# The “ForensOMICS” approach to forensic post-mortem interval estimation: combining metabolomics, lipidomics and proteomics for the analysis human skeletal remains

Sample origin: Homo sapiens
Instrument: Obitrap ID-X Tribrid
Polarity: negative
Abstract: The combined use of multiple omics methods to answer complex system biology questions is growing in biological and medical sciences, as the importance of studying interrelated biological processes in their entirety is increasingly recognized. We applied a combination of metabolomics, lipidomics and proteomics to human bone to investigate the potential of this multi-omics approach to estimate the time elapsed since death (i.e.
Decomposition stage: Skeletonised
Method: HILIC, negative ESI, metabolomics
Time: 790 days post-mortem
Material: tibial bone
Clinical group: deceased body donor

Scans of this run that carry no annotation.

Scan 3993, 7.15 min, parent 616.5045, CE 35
# M/Z;I
480.295;100
570.345;53
375.237;15
462.285;11
554.312;5
552.336;4
480.335;3

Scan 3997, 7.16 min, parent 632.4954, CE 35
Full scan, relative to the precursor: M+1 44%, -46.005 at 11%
# M/Z;I
632.498;100
586.487;83
150.170;13
324.158;12
297.004;12
164.997;12
442.217;11
82.956;11
109.923;11

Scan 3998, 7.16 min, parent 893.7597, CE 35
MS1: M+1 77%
# M/Z;I
561.487;100
279.232;81
281.247;27
841.575;22
733.140;21
783.290;20
318.304;20
323.363;17
304.713;17
112.985;14
110.925;10

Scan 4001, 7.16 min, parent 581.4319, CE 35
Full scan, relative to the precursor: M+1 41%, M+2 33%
# M/Z;I
581.433;100
535.491;37
281.247;30
335.889;30
242.082;26
119.858;25
168.867;24
281.095;24
198.086;24
120.867;23

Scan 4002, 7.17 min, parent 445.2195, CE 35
# M/Z;I
112.985;100
68.995;35
104.953;7
360.357;6
380.974;6
383.279;5
348.075;5
309.107;5
81.902;5

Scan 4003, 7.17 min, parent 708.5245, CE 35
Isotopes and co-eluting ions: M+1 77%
# M/Z;I
368.890;100
659.286;97
569.508;94
624.070;89
403.088;87
686.232;86
600.794;82
334.816;78
81.908;71

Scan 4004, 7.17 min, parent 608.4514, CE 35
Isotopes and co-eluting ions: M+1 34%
# M/Z;I
562.490;100
279.232;44
280.235;31
281.247;27
282.251;27
84.066;10
224.934;10
341.919;10
197.013;9
261.956;9
269.133;9
257.096;9
251.133;9

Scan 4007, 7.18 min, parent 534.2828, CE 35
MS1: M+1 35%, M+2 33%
# M/Z;I
498.305;100
103.010;55
102.121;55
395.027;50
96.113;47
126.077;45

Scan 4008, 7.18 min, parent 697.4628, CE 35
# M/Z;I
480.295;100
629.474;98
279.231;74
252.126;56
370.135;54
336.287;54
282.819;48

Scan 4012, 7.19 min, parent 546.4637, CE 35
# M/Z;I
500.308;100
482.297;80
219.122;33
207.144;31
478.842;31
150.034;30
194.988;29
81.877;25

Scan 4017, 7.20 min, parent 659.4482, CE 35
# M/Z;I
481.298;100
613.394;90
480.295;32
375.238;13
463.287;12
376.239;10
112.985;9
462.284;6

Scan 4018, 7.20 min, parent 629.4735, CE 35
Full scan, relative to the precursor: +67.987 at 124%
# M/Z;I
629.474;100
281.247;69
279.232;56
597.249;34
183.014;31
204.759;28
522.990;27
108.957;27
119.912;25

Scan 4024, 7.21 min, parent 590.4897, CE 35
# M/Z;I
456.765;100
501.765;95
540.799;93
474.650;88
235.929;87
322.388;85
392.370;76
268.932;74

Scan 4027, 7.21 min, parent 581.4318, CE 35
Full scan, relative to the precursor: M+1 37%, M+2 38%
# M/Z;I
581.432;100
255.232;24
535.472;23
253.216;15
554.431;13
156.196;12
229.996;11
499.213;11
134.051;11
206.140;10
154.012;10

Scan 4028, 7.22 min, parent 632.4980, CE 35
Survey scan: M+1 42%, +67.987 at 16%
# M/Z;I
632.498;100
586.491;25
583.148;10
606.088;10
624.188;10
179.806;9
241.287;9
209.018;9
135.016;9
113.973;9

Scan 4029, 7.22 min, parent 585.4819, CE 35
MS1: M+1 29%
# M/Z;I
139.006;100
407.109;42
174.955;36
339.999;35
295.044;34
508.423;33
148.912;33
270.049;33
106.887;32
517.631;32
382.695;32
362.263;31
508.373;30
398.986;30
101.051;27

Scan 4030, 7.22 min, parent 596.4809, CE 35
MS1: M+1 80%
# M/Z;I
459.688;100
200.063;99
195.166;91
147.972;78
149.928;73

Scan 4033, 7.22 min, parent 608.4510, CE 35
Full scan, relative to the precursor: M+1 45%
# M/Z;I
562.490;100
282.251;52
281.247;49
279.232;43
280.235;33
562.231;14
297.242;10
561.487;10
585.711;9
108.130;7
116.956;7

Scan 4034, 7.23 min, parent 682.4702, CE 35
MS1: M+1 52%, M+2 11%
# M/Z;I
100.933;100
158.974;81
115.920;49
210.130;9
132.936;8
263.981;8
91.056;8
564.735;7
145.811;7
301.867;7

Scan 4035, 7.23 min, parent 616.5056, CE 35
# M/Z;I
480.295;100
570.345;62
375.237;16
462.284;8
554.312;7
552.333;5

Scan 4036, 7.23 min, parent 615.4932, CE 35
# M/Z;I
435.501;100
348.815;96
260.887;88
249.732;87
307.668;85
230.055;80

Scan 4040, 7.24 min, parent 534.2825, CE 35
# M/Z;I
172.925;100
508.840;93
295.296;92
417.672;87
294.905;84
161.168;83
422.232;80

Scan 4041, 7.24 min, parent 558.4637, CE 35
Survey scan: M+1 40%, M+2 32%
# M/Z;I
558.462;100
74.968;27
240.199;23
134.922;21

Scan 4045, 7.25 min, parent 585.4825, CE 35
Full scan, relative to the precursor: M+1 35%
# M/Z;I
305.247;100
299.258;22
281.247;18
111.052;9
354.262;9
105.873;8
550.866;8
113.904;8
80.985;8
115.010;8

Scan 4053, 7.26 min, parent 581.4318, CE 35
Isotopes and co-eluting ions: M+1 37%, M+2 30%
# M/Z;I
581.433;100
535.473;38
442.009;23
255.234;23
357.144;22
566.084;21
349.008;21
289.105;21
333.321;19
82.091;19
260.130;18
367.805;18

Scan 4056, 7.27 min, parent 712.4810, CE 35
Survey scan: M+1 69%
# M/Z;I
158.976;100
100.934;91
115.921;50
112.985;22
84.095;21
451.762;21
177.901;19
90.869;19
218.038;19
654.181;19
227.884;18

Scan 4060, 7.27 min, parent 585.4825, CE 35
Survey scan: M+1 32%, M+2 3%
# M/Z;I
552.497;100
305.247;38
248.959;31
112.985;31
291.774;18
316.947;17
150.985;16
120.930;16
548.113;15
400.303;15
433.274;15
519.322;15
357.010;14
106.875;14
267.764;14
173.882;14
167.114;14

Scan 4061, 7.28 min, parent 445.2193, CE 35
# M/Z;I
112.985;100
68.995;31
104.953;12
353.120;6

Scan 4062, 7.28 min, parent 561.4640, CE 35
# M/Z;I
279.232;100
281.247;83
112.985;26
299.259;12
287.310;9
333.396;9
158.054;8
465.292;8
515.216;8
357.782;8
250.189;8
127.850;8
106.962;7
94.965;7

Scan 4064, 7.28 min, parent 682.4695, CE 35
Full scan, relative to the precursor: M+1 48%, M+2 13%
# M/Z;I
158.975;100
100.933;80
115.920;55
493.547;4
103.108;4
203.183;3
558.880;3
525.909;3
420.273;3
230.025;3
270.036;3

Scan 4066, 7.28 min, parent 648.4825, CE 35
# M/Z;I
570.452;100
480.295;57
397.657;38
116.839;27
134.949;27
201.029;25
173.175;25
141.106;23
112.984;22

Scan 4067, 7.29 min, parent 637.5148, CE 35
# M/Z;I
112.985;100
84.009;33
501.704;20
620.096;18
475.071;17
247.016;17
138.071;16
248.963;15
198.823;15
137.968;14

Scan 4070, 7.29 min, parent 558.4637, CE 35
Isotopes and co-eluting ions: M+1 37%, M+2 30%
# M/Z;I
558.464;100
335.022;42
119.865;36
97.993;33

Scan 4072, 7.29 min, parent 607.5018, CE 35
# M/Z;I
337.164;100
279.232;60
561.487;56
223.133;49
281.247;42
291.122;34
247.133;30
504.345;23
219.138;18
280.093;15
195.138;14
299.258;11
267.269;9
561.413;8
84.009;7
206.057;6
293.174;6
251.055;5

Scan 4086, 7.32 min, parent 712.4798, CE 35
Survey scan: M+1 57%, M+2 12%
# M/Z;I
100.934;100
158.976;98
115.921;60
601.232;12
273.794;12
174.836;12
315.751;11
667.348;11
312.134;11
173.069;10

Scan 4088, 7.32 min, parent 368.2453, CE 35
# M/Z;I
324.091;100
224.076;51
296.097;46
318.920;30
82.922;29

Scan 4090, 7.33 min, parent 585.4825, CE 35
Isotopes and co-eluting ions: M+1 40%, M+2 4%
# M/Z;I
139.006;100
339.369;44
392.202;38
99.070;38
111.974;38
77.044;37
506.942;36
94.908;36
75.989;35
134.132;34
95.025;33
156.021;32

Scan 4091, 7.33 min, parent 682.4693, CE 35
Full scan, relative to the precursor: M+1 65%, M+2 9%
# M/Z;I
158.975;100
100.933;84
115.920;68
256.754;15
354.790;14
450.545;14
657.675;14
569.763;13
248.289;12
121.043;12

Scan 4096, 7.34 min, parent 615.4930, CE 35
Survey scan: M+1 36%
# M/Z;I
328.817;100
275.308;99
342.888;99
395.160;98
339.413;90
212.933;81

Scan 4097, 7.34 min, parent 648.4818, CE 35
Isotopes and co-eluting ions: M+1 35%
# M/Z;I
570.450;100
480.295;45
526.459;45
612.391;40
323.895;40
467.424;35
87.081;28
347.208;28
276.841;27

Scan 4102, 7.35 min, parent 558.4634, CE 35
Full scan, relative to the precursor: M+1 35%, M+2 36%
# M/Z;I
107.897;100
309.896;95
429.512;93
82.914;90
104.966;88
91.877;79

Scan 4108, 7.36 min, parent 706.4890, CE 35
# M/Z;I
272.997;100
277.735;79
165.829;78
81.045;77

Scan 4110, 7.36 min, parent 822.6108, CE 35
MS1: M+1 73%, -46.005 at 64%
# M/Z;I
777.534;100
465.899;55
263.105;53
723.017;52
533.086;52
282.021;50
467.238;49
500.755;47
277.720;46
171.091;42
144.112;36
109.050;30

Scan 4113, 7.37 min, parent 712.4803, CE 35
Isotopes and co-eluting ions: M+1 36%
# M/Z;I
100.934;100
158.975;90
304.914;61
115.921;56
118.874;42
213.024;37
602.601;36
100.930;35
478.370;33
355.857;33

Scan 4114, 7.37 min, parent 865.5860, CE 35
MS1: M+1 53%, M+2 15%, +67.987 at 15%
# M/Z;I
323.097;100
255.232;92
580.339;44
256.235;44
324.100;38
579.337;20
341.107;14
820.584;14
478.469;12
802.574;9
101.024;8
435.733;7
549.935;7
780.030;7
751.567;7
233.754;6
145.914;6
131.052;5

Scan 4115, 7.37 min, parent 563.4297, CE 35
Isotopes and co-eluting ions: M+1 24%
# M/Z;I
563.430;100
100.933;16
467.137;15
158.975;13
546.732;13
110.000;12
121.022;12

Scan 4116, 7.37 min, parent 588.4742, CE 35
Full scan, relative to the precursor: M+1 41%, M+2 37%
# M/Z;I
588.473;100
112.985;97
552.497;65
316.946;55
316.887;41
248.899;38
396.177;37
81.066;36
248.958;34
297.744;34
437.423;33
127.066;33
278.747;32
298.108;31
336.096;31
122.956;30
311.818;29

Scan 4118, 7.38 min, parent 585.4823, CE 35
# M/Z;I
139.006;100
111.089;79
471.265;75
137.888;74
147.815;73
429.340;73
291.265;70
180.975;70
162.804;70
155.161;68

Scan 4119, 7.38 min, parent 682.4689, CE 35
# M/Z;I
308.331;100
621.449;94
424.946;93
361.197;86
409.712;85
100.933;84
97.962;79
388.290;79
199.147;76

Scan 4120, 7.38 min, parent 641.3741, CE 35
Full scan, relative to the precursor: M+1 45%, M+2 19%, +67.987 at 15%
# M/Z;I
597.369;100
465.274;70
507.319;42
636.358;31
316.685;28
436.658;27
251.980;26
618.929;25
169.184;24
88.996;24
515.743;24
190.228;23
512.470;23
637.271;23
518.270;23
498.739;22
510.676;21
123.142;21

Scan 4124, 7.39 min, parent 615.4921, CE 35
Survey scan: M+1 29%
# M/Z;I
177.917;100
437.032;86
152.071;84
376.944;78
219.072;77

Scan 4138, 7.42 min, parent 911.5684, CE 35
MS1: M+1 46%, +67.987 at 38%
# M/Z;I
112.985;100
715.578;59
352.670;35
464.819;33
340.350;32
370.662;30
162.184;30
180.972;30
163.913;29
291.187;28

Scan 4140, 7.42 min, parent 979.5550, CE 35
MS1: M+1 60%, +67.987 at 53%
# M/Z;I
112.985;100
495.546;63
528.553;58
290.221;55
423.207;52
629.743;51
242.115;45
109.048;33
113.006;32
100.852;29

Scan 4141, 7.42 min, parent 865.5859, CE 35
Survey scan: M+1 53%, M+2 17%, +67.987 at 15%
# M/Z;I
323.097;100
255.232;97
256.235;47
324.100;46
580.341;33
579.338;24
820.582;16
478.469;14
341.105;11
336.772;10
368.279;9
570.530;9
286.781;8
199.803;8
170.875;8
179.987;8
99.030;5
108.853;5

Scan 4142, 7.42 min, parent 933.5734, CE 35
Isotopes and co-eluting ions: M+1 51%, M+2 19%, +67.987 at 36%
# M/Z;I
112.985;100
557.489;86
690.667;70
649.544;70
195.893;69
596.714;68
304.762;66
288.777;65
145.995;65
114.868;52
120.994;43
111.102;42
100.968;40

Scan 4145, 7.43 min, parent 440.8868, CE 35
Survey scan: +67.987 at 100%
# M/Z;I
174.955;100
304.912;88
146.960;38
424.172;12
303.344;11
80.019;11
177.874;11
73.946;10

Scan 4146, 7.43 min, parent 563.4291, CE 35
# M/Z;I
563.430;100
158.975;36
115.920;29
414.759;28
152.986;28
360.321;28
477.081;26
113.988;26
100.933;26
266.795;24
198.763;23
464.280;23
180.900;23
147.995;22

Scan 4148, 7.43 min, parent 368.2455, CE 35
# M/Z;I
324.091;100
224.076;70
296.097;58
199.044;39
252.106;21
247.894;21
104.898;20
211.777;19
67.047;18

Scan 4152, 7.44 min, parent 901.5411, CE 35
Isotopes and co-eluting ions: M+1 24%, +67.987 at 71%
# M/Z;I
715.573;100
308.325;88
529.408;86
489.948;83
372.097;81
287.746;74
334.121;70
163.904;66
196.060;61
143.913;56
107.006;56
95.070;53
124.892;52
106.993;43

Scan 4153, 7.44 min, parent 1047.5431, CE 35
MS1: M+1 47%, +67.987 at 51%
# M/Z;I
112.985;100
248.958;55
950.420;39
198.079;33
152.910;30

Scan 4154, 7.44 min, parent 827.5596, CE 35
# M/Z;I
96.960;100
705.854;66
144.895;62
142.065;59
296.295;57
100.965;49

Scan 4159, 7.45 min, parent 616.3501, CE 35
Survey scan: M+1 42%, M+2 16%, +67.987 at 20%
# M/Z;I
481.298;100
571.348;92
480.295;28
463.286;14
376.238;10
420.824;9
271.297;8
108.987;7
121.980;7
96.856;7

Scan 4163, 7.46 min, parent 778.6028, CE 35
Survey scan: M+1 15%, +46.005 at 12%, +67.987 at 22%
# M/Z;I
718.583;100
716.575;13
168.042;12
717.579;9
718.234;7
410.400;7
125.010;5
107.050;4

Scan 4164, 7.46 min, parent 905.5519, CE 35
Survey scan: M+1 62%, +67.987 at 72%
# M/Z;I
174.955;100
146.960;45
602.630;16
816.102;15
549.590;15
751.732;13
352.151;13
250.203;12
513.937;12
433.384;12
479.005;12
246.947;12
315.736;12
160.942;11
204.960;11

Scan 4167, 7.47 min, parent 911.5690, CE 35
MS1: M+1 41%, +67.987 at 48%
# M/Z;I
112.985;100
715.573;64
180.972;27
858.114;20
530.256;19
507.779;19
220.107;15
169.906;15
214.274;14
209.928;13
170.005;13
152.847;12
141.143;11

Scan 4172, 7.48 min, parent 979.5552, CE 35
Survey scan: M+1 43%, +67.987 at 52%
# M/Z;I
112.985;100
180.972;37
407.971;36
234.189;35
445.047;35
311.870;34
246.860;33
217.044;30
110.103;20

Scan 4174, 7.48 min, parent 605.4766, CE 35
# M/Z;I
100.933;100
158.975;81
115.920;51
124.880;19
84.878;18
372.717;18

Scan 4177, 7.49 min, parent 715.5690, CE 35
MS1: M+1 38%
# M/Z;I
715.575;100
315.680;82
255.114;79
345.866;76
413.081;75
94.035;72
195.848;71
178.957;69

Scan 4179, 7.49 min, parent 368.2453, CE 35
# M/Z;I
324.091;100
296.097;51
224.077;44
117.099;16
119.127;15

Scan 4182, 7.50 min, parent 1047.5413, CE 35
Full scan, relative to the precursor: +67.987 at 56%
# M/Z;I
112.985;100
346.788;75
950.387;69
549.914;64
437.331;64
999.608;60
544.301;58
412.090;55
206.906;54
143.861;49
136.878;48
166.206;43

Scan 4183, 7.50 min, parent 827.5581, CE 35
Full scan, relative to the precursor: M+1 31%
# M/Z;I
767.602;100
669.445;29
510.477;27
193.122;27
258.139;27
208.785;24
172.977;22
166.066;22
96.959;21
178.804;21
148.949;21
126.149;19
126.896;17
103.017;14

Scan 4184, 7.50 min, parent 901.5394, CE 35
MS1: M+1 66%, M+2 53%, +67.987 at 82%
# M/Z;I
863.479;100
312.667;99
158.889;95
211.815;87
600.653;87
257.865;82
101.966;58
100.978;47

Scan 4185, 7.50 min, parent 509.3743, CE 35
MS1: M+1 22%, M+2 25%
# M/Z;I
304.913;100
174.955;77
146.961;22
486.470;13
150.949;12
86.078;12
250.057;12
430.469;12
348.086;12
299.095;11
130.944;10

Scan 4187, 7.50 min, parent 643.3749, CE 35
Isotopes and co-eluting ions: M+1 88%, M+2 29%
# M/Z;I
465.272;100
597.369;97
507.319;62
195.162;24
118.004;23
469.388;23
333.031;23
84.897;20
189.952;20
